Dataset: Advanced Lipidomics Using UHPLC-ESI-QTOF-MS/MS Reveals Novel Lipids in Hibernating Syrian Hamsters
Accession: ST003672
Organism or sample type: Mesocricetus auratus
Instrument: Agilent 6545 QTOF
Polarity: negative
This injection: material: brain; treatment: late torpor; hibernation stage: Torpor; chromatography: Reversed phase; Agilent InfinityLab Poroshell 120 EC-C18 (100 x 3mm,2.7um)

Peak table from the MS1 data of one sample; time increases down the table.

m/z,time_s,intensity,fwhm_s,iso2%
519.285,479,1.1e3,56,-
668.517,479,7.5e2,25,-
270.251,479,7.1e2,14,-
760.593,480,1.0e3,8,-
775.598,482,1.2e3,10,-
916.579,483,1.6e3,8,-
667.514,483,1.4e3,31,-
102.964,484,1.5e3,79,-
430.983,484,6.5e2,35,-
168.835,485,9.5e2,6,-
917.583,485,9.3e2,6,-
157.086,485,7.1e2,3,-
178.944,485,8.0e2,51,-
778.559,486,2.5e3,10,18
984.605,488,9.5e2,7,-
942.586,488,8.3e2,7,-
842.590,489,1.6e3,10,-
1010.531,490,1.3e3,10,30
664.281,490,8.7e2,10,-
481.425,490,2.3e3,32,-
167.975,490,1.4e3,55,-
471.279,490,1.2e3,56,-
843.594,490,1.0e3,10,-
872.520,490,9.5e2,9,-
714.507,491,3.4e3,9,15
928.529,491,2.6e3,9,22
439.320,491,9.5e2,25,-
1092.533,491,8.7e2,7,-
903.546,491,7.4e2,7,-
796.510,492,9.7e2,11,-
767.531,492,9.6e2,8,-
352.998,493,1.1e3,44,-
160.934,493,9.4e2,54,-
471.001,493,7.3e2,22,-
737.505,493,6.6e2,8,-
761.540,494,2.4e3,7,20
1006.008,494,1.2e3,79,-
776.523,495,7.9e2,7,-
551.011,495,9.6e2,28,-
147.004,496,1.8e3,79,-
